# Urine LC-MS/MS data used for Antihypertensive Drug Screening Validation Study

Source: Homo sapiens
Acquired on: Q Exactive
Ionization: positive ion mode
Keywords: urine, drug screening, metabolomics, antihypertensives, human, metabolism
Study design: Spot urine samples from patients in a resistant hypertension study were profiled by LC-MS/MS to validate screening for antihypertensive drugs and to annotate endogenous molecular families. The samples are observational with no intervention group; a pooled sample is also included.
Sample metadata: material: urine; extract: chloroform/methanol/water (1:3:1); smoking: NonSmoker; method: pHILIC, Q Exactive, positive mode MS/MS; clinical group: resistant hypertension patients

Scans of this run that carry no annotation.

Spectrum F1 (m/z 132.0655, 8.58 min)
#Peak m/z	Abund
72.044	100
114.055	88
90.055	72
55.018	28
88.076	25
70.065	13
86.060	9
72.081	5
114.091	5
60.045	4

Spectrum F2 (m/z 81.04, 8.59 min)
#Peak m/z	Abund
54.034	100
53.998	39

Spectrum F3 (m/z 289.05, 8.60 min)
#Peak m/z	Abund
193.998	100
289.047	58
62.929	45
122.962	22
217.014	9
123.982	8
114.066	3

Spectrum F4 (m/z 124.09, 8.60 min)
#Peak m/z	Abund
124.087	100
96.044	18
83.061	12
113.871	2
73.910	2

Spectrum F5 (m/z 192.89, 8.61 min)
#Peak m/z	Abund
59.049	100
176.083	14
70.073	11
69.070	4
117.091	3

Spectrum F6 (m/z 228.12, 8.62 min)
#Peak m/z	Abund
114.066	100
115.070	83
115.062	13
86.071	4

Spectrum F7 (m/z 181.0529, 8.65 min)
#Peak m/z	Abund
69.034	100
56.965	29
163.042	26
133.032	12
99.044	8
61.028	7
87.026	7
98.984	7
75.026	6
57.034	6
181.053	6
131.102	5
71.049	5

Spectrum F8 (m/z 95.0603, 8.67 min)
#Peak m/z	Abund
95.060	100
53.998	86
54.034	64
68.050	24

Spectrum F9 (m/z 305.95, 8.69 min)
#Peak m/z	Abund
282.933	100
193.998	94
62.929	56
187.883	39
305.946	19
122.961	18
217.013	11
123.982	9
210.900	5
112.051	5
166.004	5
264.920	4
151.977	3
175.988	3

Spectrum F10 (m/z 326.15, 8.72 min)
#Peak m/z	Abund
194.103	100
124.050	17
189.882	15
167.056	13
278.813	10
187.883	6
62.929	6
213.099	4
142.061	4
279.813	4
302.829	3

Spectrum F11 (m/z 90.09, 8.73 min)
#Peak m/z	Abund
72.081	100
90.091	55
70.065	11

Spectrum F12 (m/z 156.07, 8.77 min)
#Peak m/z	Abund
115.069	100
114.067	56
115.062	17
86.060	14
128.071	5
68.050	4
110.072	4
86.071	4
156.067	3

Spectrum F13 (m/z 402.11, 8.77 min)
#Peak m/z	Abund
289.047	100
193.998	84
62.929	40
122.961	18
217.014	9
123.982	5

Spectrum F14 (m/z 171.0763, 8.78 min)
#Peak m/z	Abund
171.077	100
96.068	77
125.071	47
95.060	38
125.108	27
97.076	15
68.050	6
81.045	4
108.080	3

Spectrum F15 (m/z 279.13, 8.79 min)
#Peak m/z	Abund
166.073	100
167.056	24
149.023	10
114.067	10
124.050	9
142.061	4

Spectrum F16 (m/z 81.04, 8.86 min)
#Peak m/z	Abund
54.034	100
53.998	39

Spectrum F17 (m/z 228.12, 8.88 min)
#Peak m/z	Abund
114.066	100
115.069	81
115.062	15
86.071	3

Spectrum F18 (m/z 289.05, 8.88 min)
#Peak m/z	Abund
193.998	100
289.048	61
62.929	41
122.962	17
123.982	9
217.014	8
112.051	5
151.977	4
175.987	4

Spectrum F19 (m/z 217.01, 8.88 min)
#Peak m/z	Abund
193.998	100
62.929	47
217.014	18
122.961	13
123.982	8
112.051	5

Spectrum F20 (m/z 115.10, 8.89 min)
#Peak m/z	Abund
87.075	100
87.069	21
86.071	20
62.906	10

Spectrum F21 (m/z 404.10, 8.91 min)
#Peak m/z	Abund
291.043	100
195.997	94
64.927	42
124.959	16
193.998	15
149.997	12
62.929	10
219.014	9
125.980	7
112.051	6
345.060	6
177.987	5

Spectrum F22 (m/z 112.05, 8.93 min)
#Peak m/z	Abund
95.060	100
112.050	18
57.045	16
95.024	4
100.854	4

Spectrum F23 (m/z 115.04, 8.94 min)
#Peak m/z	Abund
87.075	100
87.068	35
86.071	14
60.018	7

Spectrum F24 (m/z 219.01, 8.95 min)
#Peak m/z	Abund
195.997	100
64.928	45
219.014	15
124.959	13
125.980	8
112.050	4
177.986	4

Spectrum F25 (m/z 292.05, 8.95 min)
#Peak m/z	Abund
195.997	100
292.049	96
197.001	79
64.927	74
124.959	24
251.135	22
282.934	15
193.998	14
219.014	14
220.016	7
62.929	6
125.980	6
187.883	4
111.964	4
132.850	4
178.991	3
273.838	3
153.974	3
122.962	3

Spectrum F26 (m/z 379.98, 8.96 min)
#Peak m/z	Abund
114.066	100
284.930	47
195.997	38
193.998	36
352.971	28
62.929	20
64.927	16
189.880	15
289.043	10
285.113	7
267.105	6
124.959	5
190.066	4
165.962	3

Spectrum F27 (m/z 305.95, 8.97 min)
#Peak m/z	Abund
282.929	100
193.998	93
62.929	53
187.883	39
305.947	15
122.962	15
217.014	11
123.982	10
265.071	6
283.083	5
188.035	5
112.051	4
175.988	4
210.900	4
264.920	4
56.965	4
206.044	3

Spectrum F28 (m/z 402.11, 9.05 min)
#Peak m/z	Abund
289.047	100
193.998	93
62.929	37
122.962	15
217.014	10
123.982	8
112.051	5
175.990	4
114.067	3
151.977	3

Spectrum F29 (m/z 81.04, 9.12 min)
#Peak m/z	Abund
54.034	100
53.998	35

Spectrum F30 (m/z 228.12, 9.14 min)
#Peak m/z	Abund
114.066	100
115.069	78
115.062	13
86.071	4

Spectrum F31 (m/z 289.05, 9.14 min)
#Peak m/z	Abund
193.998	100
289.048	56
62.929	45
122.962	18
114.066	17
217.014	11
123.982	10
112.051	6
151.977	4
175.987	3
166.004	3

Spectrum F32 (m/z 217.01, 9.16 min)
#Peak m/z	Abund
193.998	100
62.929	44
217.014	16
122.962	13
123.982	7
112.050	4
144.101	4
175.987	3

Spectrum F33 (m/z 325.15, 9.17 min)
#Peak m/z	Abund
189.882	100
278.813	87
187.883	56
212.096	51
301.832	42
62.929	36
64.928	20
212.898	10
171.869	5
210.900	5
90.091	5
123.011	5
58.066	4
260.803	4
72.081	4

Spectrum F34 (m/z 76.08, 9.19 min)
#Peak m/z	Abund
58.065	100
59.073	60

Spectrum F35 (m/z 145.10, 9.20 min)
#Peak m/z	Abund
121.967	100
62.929	91
85.084	7
58.065	6
59.069	6
103.955	6
84.081	4

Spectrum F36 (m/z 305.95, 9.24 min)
#Peak m/z	Abund
282.933	100
193.998	95
62.929	59
187.883	43
305.946	15
122.962	13
217.014	12
123.982	8
264.920	5

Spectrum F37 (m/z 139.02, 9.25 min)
#Peak m/z	Abund
56.965	100
111.092	8
55.018	3

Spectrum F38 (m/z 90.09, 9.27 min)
#Peak m/z	Abund
72.081	100
90.091	52
70.065	11

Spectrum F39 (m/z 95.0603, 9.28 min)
#Peak m/z	Abund
53.998	100
54.034	64
95.060	64
68.050	14

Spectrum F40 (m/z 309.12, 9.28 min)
#Peak m/z	Abund
114.067	100
166.083	33
187.883	15
276.814	7

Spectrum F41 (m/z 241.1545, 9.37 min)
#Peak m/z	Abund
241.153	100
58.065	33
84.081	17
70.065	6
196.096	6
128.107	4
98.096	2

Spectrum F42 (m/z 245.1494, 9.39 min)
#Peak m/z	Abund
245.148	100
70.065	48
58.065	17
100.076	10
114.055	8
60.081	7
140.070	4
59.073	3
116.071	2
85.052	2

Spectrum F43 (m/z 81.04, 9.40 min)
#Peak m/z	Abund
54.034	100
53.998	35
73.016	3
58.086	3

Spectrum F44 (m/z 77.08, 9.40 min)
#Peak m/z	Abund
59.069	100
60.077	74
77.079	34

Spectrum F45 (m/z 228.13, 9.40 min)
#Peak m/z	Abund
114.066	100
115.069	62
168.075	15
112.051	13
115.062	12
122.068	11
84.081	4
85.084	4

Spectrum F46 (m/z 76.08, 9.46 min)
#Peak m/z	Abund
58.065	100
59.073	56

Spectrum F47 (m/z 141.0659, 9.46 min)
#Peak m/z	Abund
81.045	100
123.055	91
95.060	40
141.065	16
68.050	6
54.034	3

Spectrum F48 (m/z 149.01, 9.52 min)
#Peak m/z	Abund
125.997	100
62.929	40
121.967	6
59.049	6
73.065	4
86.061	3
60.031	3

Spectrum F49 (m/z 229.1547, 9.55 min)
#Peak m/z	Abund
229.156	100
70.065	64
142.087	27
58.066	11
96.081	9
60.081	5
114.055	4
124.076	3
68.050	2

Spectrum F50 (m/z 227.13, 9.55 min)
#Peak m/z	Abund
114.066	100
84.081	49
121.065	5

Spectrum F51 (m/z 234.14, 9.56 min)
#Peak m/z	Abund
187.883	100
210.900	57
62.929	41
169.872	6
